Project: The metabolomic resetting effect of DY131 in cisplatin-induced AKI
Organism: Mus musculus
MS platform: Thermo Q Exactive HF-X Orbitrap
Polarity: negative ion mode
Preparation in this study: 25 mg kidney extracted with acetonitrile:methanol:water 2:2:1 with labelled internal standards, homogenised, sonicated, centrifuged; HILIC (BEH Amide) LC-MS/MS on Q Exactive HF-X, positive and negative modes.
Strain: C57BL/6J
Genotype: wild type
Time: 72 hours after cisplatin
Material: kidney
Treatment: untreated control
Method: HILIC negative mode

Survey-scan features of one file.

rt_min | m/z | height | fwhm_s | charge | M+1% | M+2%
2.88 | 982.578 | 3.8e5 | 5 | 1 | 63 | -
2.89 | 792.577 | 3.6e6 | 5 | 1 | 43 | 13
2.89 | 1000.621 | 4.6e5 | 6 | 1 | 58 | -
2.89 | 135.049 | 3.7e5 | 5 | - | - | -
2.89 | 1002.637 | 3.6e5 | 6 | 1 | 60 | -
2.89 | 984.590 | 3.1e5 | 4 | 1 | 47 | -
2.89 | 986.607 | 2.8e5 | 4 | - | - | -
2.91 | 714.506 | 8.3e5 | 4 | 1 | 43 | -
2.91 | 331.077 | 5.4e5 | 6 | - | - | -
2.91 | 361.124 | 4.3e5 | 6 | - | - | -
2.91 | 211.108 | 2.9e5 | 13 | - | - | -
2.91 | 716.521 | 2.8e5 | 4 | - | - | -
2.92 | 243.061 | 1.6e8 | 6 | 1 | 9 | 1
2.92 | 110.024 | 1.2e7 | 6 | - | - | -
2.92 | 303.083 | 1.1e7 | 7 | 1 | 13 | -
2.92 | 111.019 | 8.5e6 | 8 | 1 | 4 | -
2.92 | 200.056 | 5.5e6 | 6 | 1 | 9 | -
2.92 | 306.057 | 4.0e6 | 6 | 1 | 10 | -
2.92 | 152.034 | 3.6e6 | 4 | - | - | -
2.92 | 140.034 | 2.9e6 | 6 | - | - | -
2.92 | 328.078 | 2.1e6 | 6 | 1 | 12 | -
2.92 | 122.023 | 1.4e6 | 6 | - | - | -
2.92 | 976.622 | 1.2e6 | 5 | 1 | 51 | 19
2.92 | 82.029 | 9.3e5 | 6 | - | - | -
2.92 | 958.578 | 6.2e5 | 4 | - | - | -
2.92 | 153.029 | 5.0e5 | 6 | - | - | -
2.92 | 94.029 | 4.8e5 | 6 | - | - | -
2.92 | 182.045 | 4.5e5 | 5 | - | - | -
2.92 | 378.116 | 3.0e5 | 5 | - | - | -
2.94 | 487.130 | 1.9e7 | 4 | 1 | 20 | 4
2.94 | 124.039 | 4.9e5 | 6 | - | - | -
2.94 | 555.273 | 4.2e5 | 4 | - | - | -
2.94 | 108.044 | 3.3e5 | 6 | - | - | -
2.95 | 509.113 | 4.9e5 | 5 | - | - | -
2.95 | 325.065 | 4.5e5 | 5 | - | - | -
2.95 | 315.119 | 3.1e5 | 4 | - | - | -
2.97 | 217.002 | 1.6e6 | 9 | - | - | -
2.97 | 723.478 | 6.3e5 | 6 | 2 | 98 | -
2.97 | 178.017 | 2.9e5 | 10 | - | - | -
2.98 | 279.038 | 2.6e7 | 7 | 1 | 10 | 30
3.01 | 149.995 | 4.1e5 | 17 | - | - | -
3.03 | 483.273 | 5.8e5 | 4 | - | - | -
3.03 | 768.529 | 3.9e5 | 7 | 1 | 48 | 43
3.03 | 112.050 | 3.0e5 | 7 | - | - | -
3.04 | 162.022 | 5.7e5 | 14 | - | - | -
3.04 | 337.122 | 4.6e5 | 5 | - | - | -
3.06 | 134.599 | 6.2e5 | 7 | - | - | -
3.07 | 135.030 | 2.3e8 | 6 | 1 | 6 | -
3.07 | 92.024 | 5.8e6 | 6 | - | - | -
3.07 | 326.110 | 1.3e6 | 7 | - | - | -
3.07 | 402.127 | 5.0e5 | 5 | - | - | -
3.07 | 192.989 | 4.7e5 | 4 | - | - | -
3.09 | 171.007 | 2.2e7 | 7 | 1 | 6 | 28
3.09 | 198.112 | 6.8e5 | 6 | - | - | -
3.09 | 226.012 | 6.5e5 | 12 | - | - | -
3.09 | 266.089 | 5.9e5 | 8 | - | - | -
3.09 | 142.997 | 5.5e5 | 16 | - | - | -
3.09 | 228.027 | 3.6e5 | 15 | - | - | -
3.09 | 244.931 | 3.3e5 | 4 | - | - | -
3.09 | 327.180 | 3.0e5 | 17 | - | - | -
3.10 | 302.065 | 9.0e7 | 7 | 1 | 11 | 35
3.10 | 152.001 | 1.4e7 | 10 | 1 | 3 | 4
3.10 | 166.017 | 2.7e6 | 12 | - | - | -
3.10 | 329.085 | 5.0e5 | 8 | - | - | -
3.12 | 134.046 | 1.1e7 | 24 | - | - | -
3.12 | 215.013 | 1.3e6 | 14 | - | - | -
3.12 | 282.039 | 2.7e5 | 4 | - | - | -
3.13 | 229.047 | 8.7e6 | 5 | 1 | 7 | 30
3.13 | 213.016 | 4.0e6 | 10 | - | - | -
3.13 | 92.927 | 1.9e6 | 12 | - | - | -
3.13 | 94.924 | 1.2e6 | 12 | - | - | -
3.13 | 226.995 | 1.2e6 | 15 | - | - | -
3.13 | 108.901 | 6.3e5 | 13 | - | - | -
3.15 | 170.023 | 1.0e6 | 12 | - | - | -
3.15 | 146.866 | 1.0e6 | 11 | - | - | -
3.15 | 144.869 | 9.8e5 | 12 | - | - | -
3.15 | 355.139 | 5.3e5 | 4 | - | - | -
3.15 | 110.898 | 4.4e5 | 12 | - | - | -
3.15 | 130.888 | 3.6e5 | 8 | - | - | -
3.15 | 128.891 | 3.0e5 | 11 | - | - | -
3.16 | 148.862 | 3.7e5 | 12 | - | - | -
3.18 | 385.222 | 1.4e6 | 4 | 1 | 20 | -
3.19 | 196.027 | 1.9e6 | 4 | - | - | -
3.19 | 173.985 | 8.4e5 | 4 | - | - | -
3.21 | 221.029 | 1.2e6 | 5 | - | - | -
3.21 | 321.094 | 3.6e5 | 6 | - | - | -
3.21 | 258.003 | 2.7e5 | 4 | - | - | -
3.22 | 222.026 | 9.2e6 | 5 | 1 | 6 | 9
3.22 | 117.018 | 1.2e6 | 5 | - | - | -
3.22 | 186.112 | 8.2e5 | 5 | 1 | 9 | -
3.22 | 237.090 | 4.8e5 | 5 | - | - | -
3.24 | 135.970 | 9.4e5 | 17 | - | - | -
3.24 | 329.190 | 9.2e5 | 5 | 1 | 16 | -
3.24 | 184.097 | 6.9e5 | 5 | - | - | -
3.24 | 266.089 | 3.1e5 | 6 | - | - | -
3.24 | 137.023 | 3.0e5 | 5 | - | - | -
3.24 | 192.958 | 2.6e5 | 5 | - | - | -
3.25 | 208.027 | 2.7e6 | 16 | 1 | 7 | -
3.25 | 326.110 | 6.2e5 | 8 | - | - | -
3.25 | 253.092 | 2.9e5 | 6 | - | - | -
